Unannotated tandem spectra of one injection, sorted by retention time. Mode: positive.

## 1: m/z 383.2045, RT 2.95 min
(133.1033, 49)|(186.0876, 37)|(195.0984, 37)|(222.1195, 39)|(223.0943, 87)|(287.1635, 38)|(305.1787, 58)|(307.1507, 61)|(337.1626, 172)|(345.1718, 37)|(363.1754, 68)|(365.1928, 44)|(381.1881, 524)|(383.2034, 999)

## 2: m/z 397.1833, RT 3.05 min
(111.0461, 102)|(145.0726, 93)|(195.1026, 181)|(205.1229, 111)|(228.0171, 91)|(237.0706, 165)|(248.1305, 107)|(276.1350, 134)|(279.0810, 144)|(321.0731, 90)|(351.1422, 181)|(394.2305, 113)|(395.1696, 167)|(397.1814, 999)

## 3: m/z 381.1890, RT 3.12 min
(163.0763, 69)|(195.0965, 146)|(207.0984, 114)|(221.0817, 89)|(221.1143, 62)|(249.1104, 92)|(263.1244, 82)|(277.1396, 90)|(335.1483, 94)|(347.1824, 88)|(363.1756, 93)|(365.1894, 64)|(379.1735, 233)|(381.1873, 999)

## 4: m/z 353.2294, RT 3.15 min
(107.0472, 64)|(122.0725, 52)|(129.0615, 57)|(181.0886, 56)|(200.0604, 53)|(235.0973, 78)|(243.1425, 54)|(257.1232, 107)|(320.2276, 62)|(329.1539, 54)|(332.3319, 54)|(333.1997, 67)|(351.2123, 332)|(353.2290, 999)

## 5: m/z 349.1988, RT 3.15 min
(185.1339, 168)|(187.1079, 173)|(190.0789, 103)|(199.1549, 100)|(219.0334, 95)|(223.1273, 125)|(225.1292, 116)|(243.1249, 105)|(301.1454, 89)|(325.1903, 89)|(329.1728, 143)|(347.1335, 93)|(347.1816, 685)|(349.1958, 999)

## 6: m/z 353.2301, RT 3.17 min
(111.0796, 77)|(113.0605, 70)|(121.0679, 78)|(167.1102, 65)|(173.9742, 70)|(220.1398, 65)|(232.1529, 67)|(237.1131, 65)|(265.1027, 68)|(268.1283, 70)|(317.2125, 93)|(351.1838, 139)|(351.2101, 409)|(353.2299, 999)

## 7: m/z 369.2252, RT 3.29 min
(166.0925, 64)|(175.0746, 66)|(179.0679, 73)|(181.0825, 63)|(201.1223, 63)|(209.1140, 112)|(221.1180, 78)|(257.1880, 72)|(281.1359, 529)|(291.1534, 74)|(351.2160, 63)|(367.1355, 108)|(367.2087, 97)|(369.2227, 999)

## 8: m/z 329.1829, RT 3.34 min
(151.1100, 55)|(193.1198, 77)|(211.1305, 61)|(229.1315, 999)|(230.1325, 212)|(231.1012, 74)|(249.1076, 59)|(273.1219, 294)|(274.1220, 59)|(285.1496, 65)|(293.2027, 68)|(295.1324, 61)|(311.1735, 81)|(329.1826, 902)

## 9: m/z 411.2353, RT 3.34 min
(110.0351, 92)|(133.1038, 87)|(135.0859, 116)|(167.1174, 90)|(193.0981, 129)|(224.1350, 88)|(227.0676, 88)|(292.0959, 114)|(307.1884, 87)|(365.1926, 335)|(365.9715, 90)|(366.1974, 184)|(409.2181, 135)|(411.2322, 999)

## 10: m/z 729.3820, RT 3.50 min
(207.0993, 311)|(217.0840, 153)|(229.0792, 230)|(244.0912, 190)|(283.1258, 226)|(365.1910, 273)|(366.1912, 228)|(373.1949, 187)|(387.1766, 999)|(388.1773, 179)|(389.1873, 160)|(391.2080, 234)|(423.2017, 170)|(729.3729, 160)

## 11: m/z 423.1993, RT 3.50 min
(151.0382, 151)|(178.0611, 136)|(223.0566, 259)|(245.0762, 136)|(261.1477, 231)|(277.1056, 570)|(278.1079, 124)|(319.1525, 158)|(320.1542, 136)|(335.1068, 194)|(389.1942, 999)|(390.1934, 204)|(391.1944, 127)|(423.1987, 459)

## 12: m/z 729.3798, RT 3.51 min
(195.1065, 118)|(207.0980, 198)|(229.0796, 349)|(283.1311, 117)|(365.1913, 409)|(387.1749, 999)|(388.1785, 140)|(389.1578, 108)|(389.1865, 306)|(390.1993, 163)|(390.2581, 112)|(391.2059, 222)|(392.2070, 117)|(729.3779, 155)

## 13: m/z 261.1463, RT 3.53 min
(105.0709, 358)|(109.0999, 257)|(123.1182, 235)|(133.0992, 290)|(135.1179, 304)|(149.1320, 347)|(157.0985, 242)|(171.1111, 279)|(181.1256, 286)|(217.1682, 322)|(227.1824, 221)|(245.1173, 239)|(245.1888, 467)|(261.1438, 999)

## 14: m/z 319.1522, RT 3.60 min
(162.9752, 140)|(175.1127, 165)|(207.0980, 999)|(221.0411, 112)|(235.1767, 112)|(240.1042, 112)|(245.1553, 118)|(257.0468, 130)|(273.1855, 171)|(282.1411, 116)|(299.1968, 159)|(317.1670, 120)|(317.2096, 201)|(319.1521, 759)

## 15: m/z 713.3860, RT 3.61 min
(150.0649, 119)|(191.0694, 145)|(207.0984, 363)|(320.1530, 128)|(327.1551, 159)|(349.2010, 159)|(365.1930, 426)|(366.1967, 333)|(367.2022, 315)|(371.1820, 231)|(373.1980, 999)|(374.2027, 167)|(387.1743, 205)|(389.1911, 463)

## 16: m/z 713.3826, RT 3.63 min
(191.0675, 186)|(207.1005, 292)|(327.1574, 516)|(349.1973, 200)|(355.1898, 145)|(365.1926, 701)|(366.1969, 311)|(367.1985, 165)|(369.1701, 134)|(372.1921, 145)|(373.1990, 999)|(374.2006, 179)|(387.1746, 332)|(389.1927, 274)

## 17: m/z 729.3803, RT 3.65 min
(191.0667, 108)|(229.0819, 133)|(231.0995, 160)|(341.1333, 82)|(347.1887, 81)|(365.1912, 405)|(366.1982, 138)|(371.1572, 100)|(381.1668, 94)|(387.1737, 509)|(388.1828, 84)|(389.1935, 999)|(390.1966, 328)|(391.2072, 162)

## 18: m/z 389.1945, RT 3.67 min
(179.0683, 114)|(191.0673, 999)|(192.0741, 88)|(199.0730, 102)|(205.0827, 86)|(231.0984, 417)|(232.1021, 72)|(245.1151, 355)|(246.1165, 97)|(285.1465, 146)|(301.1055, 75)|(341.1292, 73)|(343.1516, 450)|(389.1947, 190)

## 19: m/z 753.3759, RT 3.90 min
(165.0886, 83)|(191.0664, 278)|(249.0796, 79)|(255.0530, 76)|(285.1449, 77)|(303.1204, 172)|(343.1512, 82)|(345.1614, 76)|(379.2102, 80)|(389.1924, 999)|(390.1983, 267)|(391.2072, 227)|(411.1755, 157)|(412.1867, 87)

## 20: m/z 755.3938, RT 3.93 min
(151.0337, 95)|(173.0202, 102)|(191.0659, 176)|(247.0641, 79)|(271.1301, 76)|(273.1024, 96)|(303.1201, 81)|(343.1431, 111)|(389.1934, 999)|(390.1996, 176)|(391.2049, 256)|(393.1725, 81)|(409.2518, 84)|(411.1743, 117)

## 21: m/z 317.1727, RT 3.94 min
(95.0853, 116)|(107.0490, 183)|(119.0868, 165)|(143.0858, 147)|(157.0968, 163)|(159.0827, 117)|(162.9686, 127)|(171.1135, 120)|(201.1247, 121)|(271.2061, 128)|(299.2014, 156)|(301.2128, 151)|(315.2023, 214)|(317.1713, 999)

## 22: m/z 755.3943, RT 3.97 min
(135.0445, 127)|(151.0385, 289)|(193.0797, 192)|(231.1027, 150)|(245.1149, 197)|(287.1277, 122)|(303.1207, 291)|(355.1937, 164)|(389.1942, 999)|(390.1961, 402)|(391.2094, 444)|(392.2132, 153)|(393.2238, 105)|(413.1984, 139)

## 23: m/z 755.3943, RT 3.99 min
(173.0164, 146)|(191.0690, 140)|(207.0974, 131)|(285.1469, 144)|(303.1202, 251)|(325.1000, 129)|(355.1841, 198)|(367.2150, 247)|(389.1923, 999)|(390.1978, 297)|(391.2083, 284)|(411.1733, 316)|(413.1894, 131)|(755.3987, 135)

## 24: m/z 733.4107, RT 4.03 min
(151.0359, 94)|(191.0683, 90)|(195.0387, 59)|(205.0837, 68)|(207.0969, 156)|(221.1128, 105)|(245.1142, 69)|(355.1886, 80)|(365.1929, 169)|(367.2093, 478)|(368.2126, 122)|(389.1930, 999)|(390.1978, 177)|(391.2106, 340)

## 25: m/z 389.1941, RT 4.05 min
(135.0401, 307)|(151.0370, 999)|(175.0739, 375)|(191.0667, 728)|(193.0828, 420)|(199.0735, 314)|(205.0829, 484)|(246.1172, 284)|(263.0898, 439)|(285.1467, 367)|(303.1198, 486)|(343.1522, 634)|(355.1902, 420)|(389.1913, 528)

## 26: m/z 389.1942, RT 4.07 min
(135.0415, 318)|(151.0369, 490)|(173.0925, 233)|(175.0748, 225)|(191.0683, 999)|(193.0848, 298)|(205.0841, 641)|(245.1142, 716)|(247.1295, 326)|(263.0896, 241)|(285.1456, 597)|(303.1190, 585)|(355.1873, 444)|(389.1922, 343)

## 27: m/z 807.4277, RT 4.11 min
(244.1455, 29)|(250.1624, 31)|(269.0835, 35)|(340.1271, 31)|(392.2234, 31)|(393.2235, 176)|(394.2234, 45)|(395.2317, 31)|(397.1902, 33)|(399.2301, 32)|(437.1927, 999)|(438.1960, 266)|(439.1897, 95)|(527.2409, 31)

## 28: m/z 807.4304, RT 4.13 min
(199.0652, 32)|(218.0862, 31)|(308.1525, 29)|(349.1540, 28)|(375.2210, 28)|(391.2072, 56)|(393.2289, 192)|(394.2306, 61)|(395.2227, 48)|(437.1938, 999)|(438.1961, 367)|(439.1955, 66)|(451.1936, 30)|(453.1617, 42)

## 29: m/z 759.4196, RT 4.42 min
(151.0372, 78)|(191.0703, 49)|(193.0851, 74)|(231.0996, 48)|(287.1613, 70)|(303.1216, 377)|(304.1226, 47)|(357.2055, 104)|(373.2003, 56)|(389.1960, 57)|(391.2097, 999)|(392.2111, 166)|(393.2213, 192)|(394.2253, 75)

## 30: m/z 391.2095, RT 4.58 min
(135.0391, 273)|(151.0363, 642)|(175.0717, 271)|(191.0674, 612)|(205.0831, 923)|(235.1306, 380)|(247.1275, 566)|(249.1451, 334)|(287.1641, 372)|(303.1206, 999)|(323.1828, 275)|(357.2044, 501)|(359.2213, 380)|(391.2065, 385)

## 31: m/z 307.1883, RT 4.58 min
(151.0837, 94)|(159.1133, 88)|(163.1048, 90)|(201.0495, 100)|(205.1160, 86)|(206.1263, 999)|(207.1241, 124)|(219.1451, 135)|(221.1258, 112)|(247.1285, 102)|(266.2243, 88)|(288.2139, 96)|(305.2090, 92)|(307.1895, 173)

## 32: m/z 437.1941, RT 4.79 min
(124.1348, 80)|(177.0241, 80)|(181.0198, 75)|(194.0254, 104)|(203.0664, 75)|(269.0992, 95)|(279.0497, 80)|(311.1775, 77)|(321.2142, 95)|(357.2208, 77)|(374.2182, 77)|(390.1705, 75)|(435.2310, 184)|(437.1910, 999)

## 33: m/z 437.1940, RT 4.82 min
(119.0849, 113)|(158.9829, 82)|(162.0517, 84)|(222.0392, 82)|(295.0937, 84)|(305.1094, 93)|(325.1291, 87)|(327.1887, 93)|(357.1613, 164)|(401.2687, 96)|(401.8710, 96)|(434.2150, 87)|(435.2285, 98)|(437.1920, 999)

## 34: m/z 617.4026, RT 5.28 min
(159.0381, 134)|(231.0938, 115)|(245.1104, 141)|(246.1552, 106)|(257.1116, 185)|(307.1543, 110)|(309.2029, 125)|(313.1662, 106)|(329.1676, 132)|(331.1478, 108)|(331.1847, 999)|(332.1895, 237)|(333.2006, 173)|(334.2051, 151)

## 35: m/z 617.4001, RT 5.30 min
(205.0789, 73)|(216.1036, 62)|(229.0834, 60)|(245.1133, 71)|(257.1129, 103)|(309.2003, 198)|(311.1531, 59)|(313.1754, 60)|(314.1784, 67)|(329.1663, 139)|(331.1852, 999)|(332.1886, 278)|(333.2025, 282)|(334.2054, 80)

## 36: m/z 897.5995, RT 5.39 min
(211.0635, 614)|(229.0749, 464)|(307.1574, 400)|(325.1681, 736)|(331.1848, 215)|(343.1774, 385)|(383.1753, 227)|(479.2665, 221)|(480.2732, 164)|(575.3625, 146)|(611.3801, 999)|(612.3829, 307)|(613.3821, 120)|(617.4014, 144)

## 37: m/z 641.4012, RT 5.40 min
(207.0983, 72)|(217.0822, 86)|(229.0821, 74)|(246.1608, 160)|(247.1623, 89)|(268.1422, 128)|(315.1894, 94)|(316.2032, 65)|(331.1839, 304)|(333.2038, 999)|(334.2072, 237)|(337.1788, 81)|(355.1855, 411)|(356.1897, 208)

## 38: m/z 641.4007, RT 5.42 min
(205.1184, 35)|(206.1264, 76)|(207.0986, 168)|(235.1299, 36)|(246.1602, 102)|(287.1609, 136)|(313.1764, 54)|(315.1926, 76)|(331.1849, 117)|(333.2032, 999)|(334.2055, 251)|(337.1759, 35)|(355.1849, 184)|(356.1874, 70)

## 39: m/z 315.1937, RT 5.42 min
(131.0844, 86)|(161.0956, 98)|(191.1864, 91)|(197.1294, 86)|(199.1045, 95)|(229.0697, 120)|(231.1832, 88)|(251.1962, 79)|(297.2141, 75)|(299.2067, 198)|(301.1559, 79)|(313.1754, 129)|(313.2437, 88)|(315.1911, 999)

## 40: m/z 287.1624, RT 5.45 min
(116.9746, 301)|(119.0850, 296)|(133.0977, 266)|(135.1161, 290)|(141.1131, 266)|(147.0761, 260)|(155.1059, 757)|(173.1206, 272)|(183.1407, 319)|(191.1121, 260)|(249.1405, 272)|(251.1992, 999)|(272.1876, 260)|(287.1631, 751)

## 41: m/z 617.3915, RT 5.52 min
(149.0948, 60)|(206.1266, 117)|(207.0990, 315)|(247.1295, 262)|(287.1619, 77)|(309.2031, 630)|(310.2033, 94)|(315.1924, 211)|(331.1533, 59)|(331.1837, 76)|(333.2030, 999)|(334.2065, 123)|(335.2051, 50)|(349.1642, 48)

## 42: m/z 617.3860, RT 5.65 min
(105.0693, 104)|(207.0988, 471)|(208.0993, 151)|(245.1147, 109)|(247.1298, 370)|(248.1294, 157)|(287.1612, 205)|(309.2038, 468)|(310.2053, 151)|(313.1725, 147)|(315.1938, 282)|(331.1837, 266)|(333.2042, 999)|(334.2071, 302)

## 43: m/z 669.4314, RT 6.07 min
(147.0111, 134)|(151.0370, 143)|(172.9937, 92)|(228.1131, 101)|(241.1201, 99)|(293.2168, 92)|(335.2211, 273)|(336.2225, 143)|(339.1908, 173)|(340.1873, 141)|(357.2028, 999)|(358.2039, 199)|(369.1967, 90)|(373.1865, 94)

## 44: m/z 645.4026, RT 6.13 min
(195.0984, 29)|(207.0991, 167)|(208.1019, 22)|(247.1294, 292)|(248.1328, 51)|(317.2080, 217)|(318.2136, 73)|(319.2212, 23)|(333.1961, 21)|(335.2182, 999)|(336.2219, 186)|(349.1961, 27)

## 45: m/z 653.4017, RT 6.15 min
(171.0359, 95)|(229.0807, 138)|(247.1310, 89)|(335.2196, 111)|(336.2241, 175)|(337.2237, 161)|(339.1875, 261)|(341.1701, 999)|(342.1722, 136)|(343.2219, 274)|(357.2037, 373)|(358.2025, 90)|(359.2085, 170)|(361.2343, 140)

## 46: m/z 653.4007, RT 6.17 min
(187.0074, 73)|(215.0153, 65)|(217.0808, 102)|(229.0799, 94)|(230.0862, 78)|(233.1148, 67)|(319.1901, 219)|(320.1902, 92)|(341.1699, 999)|(342.1733, 251)|(357.2010, 298)|(358.1595, 84)|(358.2039, 89)|(359.2178, 221)

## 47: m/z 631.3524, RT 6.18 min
(207.0982, 174)|(208.1005, 21)|(219.0984, 74)|(247.1279, 33)|(317.2072, 45)|(318.2115, 24)|(319.1887, 999)|(320.1914, 194)|(321.1909, 27)|(335.1564, 81)|(335.2196, 330)|(336.2216, 88)|(353.1625, 60)|(631.3489, 26)

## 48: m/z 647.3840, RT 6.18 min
(195.0996, 207)|(207.0974, 334)|(247.1305, 171)|(317.1374, 148)|(317.2067, 187)|(333.1153, 169)|(335.1526, 231)|(335.2200, 999)|(336.2251, 298)|(349.1973, 227)|(349.2302, 127)|(351.1278, 139)|(353.1552, 135)|(369.1338, 144)

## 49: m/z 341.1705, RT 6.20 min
(105.0713, 104)|(167.0918, 90)|(171.0380, 141)|(180.0325, 88)|(199.0675, 90)|(201.0530, 108)|(203.1066, 88)|(204.0636, 92)|(227.0647, 151)|(241.0832, 141)|(247.0932, 96)|(315.1087, 90)|(339.1897, 131)|(341.1678, 999)

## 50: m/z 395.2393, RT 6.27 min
(107.0108, 77)|(143.0940, 96)|(157.1039, 123)|(173.1309, 79)|(219.0994, 108)|(233.1481, 79)|(235.1290, 279)|(317.2075, 191)|(319.1872, 999)|(320.1891, 80)|(321.2400, 103)|(339.2651, 93)|(361.2310, 196)|(395.2395, 396)

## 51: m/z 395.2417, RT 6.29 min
(134.1046, 82)|(235.1310, 262)|(236.1326, 94)|(253.1986, 71)|(275.0385, 76)|(307.1520, 117)|(317.2097, 129)|(319.1882, 999)|(320.1910, 209)|(321.2400, 87)|(339.2645, 118)|(363.3092, 72)|(379.2979, 199)|(395.2373, 308)

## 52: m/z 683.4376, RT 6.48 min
(149.0939, 68)|(201.0615, 68)|(273.2268, 63)|(283.1287, 65)|(289.2600, 62)|(343.2294, 73)|(347.2529, 63)|(354.2569, 62)|(359.2341, 70)|(361.2319, 91)|(511.2512, 73)|(581.1279, 66)|(640.2952, 77)|(683.4352, 999)

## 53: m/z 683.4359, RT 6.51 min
(139.0074, 57)|(156.0755, 61)|(195.0949, 57)|(223.0491, 65)|(235.1277, 288)|(319.2307, 66)|(336.2041, 63)|(341.2060, 63)|(343.1834, 174)|(367.2446, 268)|(487.3215, 89)|(597.3263, 89)|(657.4332, 58)|(683.4342, 999)

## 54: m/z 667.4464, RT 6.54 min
(221.0885, 129)|(239.0931, 613)|(257.1036, 999)|(271.1209, 227)|(275.1164, 403)|(335.1894, 618)|(336.1892, 184)|(337.1715, 122)|(353.1980, 651)|(354.2027, 246)|(357.2017, 132)|(371.2114, 470)|(439.2380, 254)|(535.3294, 149)

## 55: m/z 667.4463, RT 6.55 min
(239.0952, 736)|(253.1071, 170)|(257.1051, 768)|(258.1059, 124)|(275.1163, 374)|(276.1204, 175)|(335.1891, 612)|(353.1983, 999)|(354.2070, 169)|(359.2157, 135)|(371.2108, 459)|(439.2361, 223)|(535.3269, 188)|(536.3336, 134)

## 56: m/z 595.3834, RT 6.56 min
(109.0999, 48)|(163.1128, 44)|(173.1351, 44)|(208.0982, 51)|(279.2294, 80)|(297.2450, 109)|(303.1589, 60)|(355.2049, 45)|(375.2329, 46)|(391.3578, 46)|(392.3697, 50)|(593.3451, 56)|(593.4879, 95)|(595.3818, 999)

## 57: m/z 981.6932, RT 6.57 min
(239.0948, 411)|(245.1108, 167)|(257.1056, 522)|(275.1155, 270)|(335.1898, 475)|(341.2051, 214)|(353.2000, 769)|(359.2162, 499)|(371.2133, 293)|(439.2340, 312)|(535.3307, 452)|(667.4446, 999)|(668.4477, 348)|(673.4642, 267)

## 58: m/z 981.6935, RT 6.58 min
(239.0950, 513)|(257.1065, 569)|(275.1152, 329)|(335.1879, 445)|(341.2079, 169)|(353.1987, 599)|(354.2016, 148)|(359.2180, 304)|(371.2095, 331)|(439.2379, 220)|(535.3323, 171)|(667.4461, 999)|(668.4485, 403)|(673.4657, 357)

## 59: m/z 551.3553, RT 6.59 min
(107.0845, 67)|(141.0566, 59)|(186.0863, 61)|(189.0380, 70)|(200.1030, 72)|(213.0428, 65)|(246.1936, 81)|(251.1273, 62)|(296.2375, 75)|(337.2357, 72)|(384.1570, 60)|(465.2474, 82)|(549.3696, 64)|(551.3539, 999)

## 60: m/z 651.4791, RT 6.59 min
(235.1307, 464)|(236.1339, 64)|(319.2243, 36)|(337.2357, 999)|(338.2385, 229)|(339.2405, 27)

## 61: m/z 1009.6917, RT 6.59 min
(245.1103, 264)|(257.1117, 225)|(341.2087, 678)|(342.2061, 283)|(353.1987, 184)|(354.1969, 163)|(359.2164, 632)|(360.2117, 171)|(365.2079, 315)|(381.2003, 371)|(695.4427, 999)|(696.4461, 491)|(697.4568, 225)|(698.3888, 141)

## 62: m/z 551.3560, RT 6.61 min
(163.9962, 54)|(199.0895, 56)|(215.0812, 54)|(259.1159, 55)|(279.0742, 64)|(335.2088, 50)|(337.2379, 52)|(338.2292, 51)|(353.1969, 61)|(371.2061, 57)|(439.1548, 66)|(465.2447, 140)|(535.3375, 49)|(551.3571, 999)

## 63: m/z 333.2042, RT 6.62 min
(119.0848, 99)|(135.1158, 196)|(191.1044, 186)|(194.1275, 107)|(221.1127, 151)|(235.1306, 644)|(239.0975, 105)|(247.1333, 222)|(263.1587, 105)|(263.2375, 107)|(281.2462, 128)|(331.1853, 99)|(331.2245, 120)|(333.2033, 999)

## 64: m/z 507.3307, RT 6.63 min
(155.0713, 122)|(156.0756, 74)|(171.0621, 153)|(191.0326, 74)|(200.0965, 84)|(216.0894, 87)|(230.1125, 129)|(243.1239, 87)|(338.2437, 108)|(389.2174, 77)|(390.2744, 84)|(422.2193, 105)|(487.3130, 77)|(507.3292, 999)

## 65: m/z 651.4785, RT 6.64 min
(177.1263, 83)|(235.1299, 416)|(236.1342, 60)|(319.2256, 55)|(334.2094, 42)|(335.1916, 57)|(335.2236, 34)|(337.2355, 999)|(338.2382, 214)|(339.2401, 51)|(341.2028, 45)|(353.1979, 57)|(355.1858, 34)|(371.2150, 38)

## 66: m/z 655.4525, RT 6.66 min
(149.0894, 100)|(177.1247, 144)|(178.1236, 100)|(189.1253, 91)|(235.1305, 306)|(236.1339, 196)|(319.2245, 204)|(320.2294, 127)|(337.2337, 999)|(338.2387, 519)|(339.2433, 196)|(341.2054, 398)|(343.2174, 136)|(361.2329, 109)

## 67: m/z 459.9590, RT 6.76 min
(190.0572, 381)|(198.9494, 427)|(201.9951, 907)|(203.9925, 745)|(226.0389, 364)|(227.1701, 277)|(229.0692, 387)|(262.0161, 676)|(265.9998, 283)|(359.2123, 387)|(427.9249, 341)|(429.9277, 999)|(441.3136, 439)|(459.9582, 814)

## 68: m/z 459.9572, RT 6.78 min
(51.0573, 534)|(135.0839, 396)|(201.9928, 913)|(203.9893, 999)|(230.0983, 456)|(300.2761, 500)|(334.1600, 431)|(353.6650, 405)|(399.9384, 560)|(419.1953, 456)|(425.9830, 448)|(427.9225, 413)|(429.9214, 990)|(459.9586, 474)

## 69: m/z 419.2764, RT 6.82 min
(145.0627, 46)|(207.1029, 108)|(229.0757, 57)|(231.1348, 47)|(293.1366, 82)|(294.1525, 45)|(319.2229, 73)|(334.2142, 45)|(336.2114, 45)|(337.2315, 57)|(338.2427, 97)|(339.2556, 42)|(378.0291, 44)|(419.2751, 999)

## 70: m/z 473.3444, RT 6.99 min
(134.0928, 80)|(139.9404, 79)|(193.0760, 92)|(229.0772, 97)|(232.1008, 79)|(245.1043, 82)|(269.1586, 101)|(300.1066, 80)|(320.1563, 84)|(347.1630, 92)|(403.7565, 95)|(406.9904, 97)|(430.2816, 86)|(473.3437, 999)

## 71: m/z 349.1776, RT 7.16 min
(142.0225, 35)|(193.0852, 35)|(201.8747, 39)|(235.1261, 155)|(247.1271, 81)|(270.3148, 64)|(273.1572, 41)|(279.1935, 37)|(284.2545, 40)|(291.1854, 41)|(302.1307, 45)|(303.9393, 35)|(347.1911, 50)|(349.1771, 999)

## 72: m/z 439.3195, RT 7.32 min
(145.0988, 71)|(159.0786, 71)|(169.1100, 74)|(171.0333, 78)|(268.2031, 81)|(271.2089, 72)|(321.2225, 68)|(328.2089, 74)|(344.8755, 65)|(387.8166, 71)|(399.1834, 71)|(408.0517, 80)|(413.2344, 84)|(439.3154, 999)

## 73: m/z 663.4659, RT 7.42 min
(151.0734, 82)|(215.1012, 86)|(226.9509, 114)|(235.1369, 76)|(249.1247, 81)|(252.1180, 76)|(309.1382, 86)|(332.0381, 84)|(337.1751, 76)|(345.2063, 77)|(357.0750, 86)|(397.1848, 97)|(605.7551, 79)|(663.4678, 999)

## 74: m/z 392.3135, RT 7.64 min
(192.1355, 93)|(220.1667, 89)|(221.1710, 511)|(222.1881, 68)|(250.1764, 265)|(251.1838, 101)|(262.1806, 69)|(290.2200, 80)|(348.3214, 69)|(351.2061, 77)|(374.3056, 144)|(375.3003, 85)|(390.3106, 64)|(392.3134, 999)

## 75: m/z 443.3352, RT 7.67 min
(139.0778, 73)|(177.1677, 95)|(199.1411, 85)|(273.1804, 91)|(285.2522, 83)|(307.2029, 77)|(307.8940, 73)|(309.1806, 75)|(321.1653, 89)|(323.1730, 83)|(323.2374, 73)|(335.6860, 75)|(441.3434, 134)|(443.3352, 999)

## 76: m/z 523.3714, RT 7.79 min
(196.0132, 50)|(207.0988, 51)|(251.1267, 50)|(269.1946, 49)|(273.1792, 999)|(274.1834, 120)|(275.1905, 49)|(290.2215, 51)|(299.2350, 54)|(301.1765, 53)|(307.2724, 50)|(344.2175, 50)|(481.8400, 50)|(523.3724, 536)

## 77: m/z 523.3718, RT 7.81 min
(179.0645, 29)|(184.0498, 22)|(191.1399, 28)|(207.0947, 25)|(211.2049, 21)|(240.0891, 28)|(269.2343, 21)|(273.1802, 999)|(273.7473, 25)|(273.9114, 21)|(274.1846, 183)|(308.2191, 26)|(517.4214, 38)|(523.3691, 548)

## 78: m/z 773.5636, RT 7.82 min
(209.2541, 71)|(273.1788, 999)|(274.1786, 165)|(275.1900, 138)|(281.1761, 77)|(307.1334, 82)|(318.1765, 87)|(337.1758, 69)|(431.2492, 71)|(449.2809, 72)|(523.3714, 116)|(573.2661, 69)|(655.4012, 87)|(773.5601, 619)

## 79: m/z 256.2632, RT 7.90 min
(96.0890, 24)|(117.1079, 25)|(121.1045, 25)|(133.0991, 23)|(172.1644, 26)|(176.1541, 22)|(178.9931, 23)|(181.9894, 27)|(199.1153, 32)|(203.9979, 42)|(212.1250, 29)|(239.1855, 32)|(254.1368, 26)|(256.2631, 999)

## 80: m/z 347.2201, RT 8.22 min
(89.0041, 59)|(107.0106, 77)|(189.0838, 93)|(192.1104, 377)|(222.1609, 81)|(233.1186, 62)|(247.1286, 421)|(267.1606, 66)|(276.1270, 79)|(283.1581, 79)|(283.1882, 55)|(297.9933, 68)|(345.2386, 318)|(347.2180, 999)

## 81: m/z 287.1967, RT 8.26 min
(109.0996, 93)|(110.1040, 91)|(185.1174, 93)|(220.9364, 171)|(224.2094, 86)|(226.2226, 136)|(243.2340, 220)|(244.2357, 496)|(245.9712, 90)|(266.2050, 99)|(268.3004, 93)|(269.7334, 90)|(279.1798, 105)|(287.1932, 999)

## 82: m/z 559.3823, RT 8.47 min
(226.9496, 119)|(235.1320, 86)|(278.1755, 73)|(286.9147, 52)|(287.1907, 71)|(288.9198, 151)|(355.1822, 58)|(356.9061, 54)|(366.8325, 65)|(423.1680, 126)|(424.8971, 70)|(489.2865, 77)|(557.3573, 95)|(559.3809, 999)

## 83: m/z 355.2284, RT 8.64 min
(82.0407, 80)|(90.0890, 64)|(146.0544, 73)|(173.1116, 68)|(177.0272, 61)|(246.0526, 60)|(267.0892, 60)|(287.1875, 61)|(295.2751, 64)|(315.8972, 60)|(331.3009, 151)|(335.2867, 60)|(353.1294, 64)|(355.2276, 999)

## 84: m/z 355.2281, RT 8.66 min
(125.0570, 38)|(167.1845, 53)|(170.1155, 40)|(217.0848, 44)|(250.1944, 41)|(252.0959, 50)|(285.2821, 38)|(286.9419, 45)|(288.9337, 40)|(314.3030, 43)|(331.3004, 138)|(335.2154, 46)|(353.2631, 43)|(355.2276, 999)

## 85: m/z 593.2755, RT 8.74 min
(175.9562, 129)|(254.9829, 98)|(282.0572, 104)|(312.1514, 96)|(343.8445, 102)|(444.2065, 102)|(461.2224, 191)|(491.2441, 100)|(533.2519, 177)|(534.2634, 133)|(564.2367, 117)|(591.2607, 142)|(591.4387, 208)|(593.2739, 999)

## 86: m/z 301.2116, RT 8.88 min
(51.9600, 66)|(110.1020, 64)|(208.2043, 62)|(239.2330, 59)|(240.2362, 74)|(257.2476, 120)|(258.2479, 256)|(259.1443, 60)|(267.1023, 67)|(275.2632, 80)|(295.2136, 67)|(298.3080, 88)|(299.3129, 112)|(301.2114, 999)

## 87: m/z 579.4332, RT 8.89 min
(211.1208, 62)|(222.0869, 64)|(269.2437, 65)|(298.2994, 84)|(301.2116, 999)|(302.2196, 75)|(303.2135, 94)|(306.0909, 61)|(320.2883, 68)|(343.2410, 68)|(358.1780, 68)|(423.3576, 67)|(576.8975, 77)|(579.4340, 819)

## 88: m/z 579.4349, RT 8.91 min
(256.0681, 21)|(279.2168, 22)|(281.2125, 20)|(301.2108, 999)|(302.2141, 176)|(336.2477, 24)|(422.1872, 22)|(579.4332, 920)

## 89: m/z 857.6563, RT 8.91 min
(247.1654, 37)|(257.1457, 61)|(301.2121, 999)|(302.2141, 264)|(303.2212, 79)|(310.1541, 42)|(316.1344, 38)|(379.1677, 36)|(556.4261, 40)|(560.3956, 36)|(577.3609, 37)|(598.5051, 42)|(855.4998, 38)|(857.6550, 384)

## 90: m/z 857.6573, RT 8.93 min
(207.1291, 35)|(297.0396, 34)|(300.9561, 33)|(301.2120, 999)|(302.2154, 232)|(317.1903, 33)|(329.0715, 33)|(359.2265, 33)|(497.3156, 34)|(500.1380, 34)|(568.0742, 34)|(579.4267, 46)|(855.4487, 50)|(857.6572, 594)

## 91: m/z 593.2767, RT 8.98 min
(295.1902, 267)|(296.1956, 146)|(313.2062, 258)|(314.2088, 159)|(460.2145, 179)|(505.2241, 219)|(533.2547, 430)|(534.2543, 345)|(551.4457, 177)|(552.4312, 149)|(590.3788, 183)|(591.3915, 140)|(591.5140, 637)|(593.2780, 999)

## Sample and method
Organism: Cyanobacteria
Acquired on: maXis
Preparation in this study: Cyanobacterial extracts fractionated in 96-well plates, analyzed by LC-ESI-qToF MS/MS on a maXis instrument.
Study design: A library of chromatographic fractions from cyanobacteria collections was profiled by LC-MS/MS for molecular networking and natural product discovery. Runs are plate-well fractions plus DMSO and solvent blanks; no treatment comparison is designed.
Method: LC-ESI-qToF MS/MS, maXis
Data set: Cyanobacteria
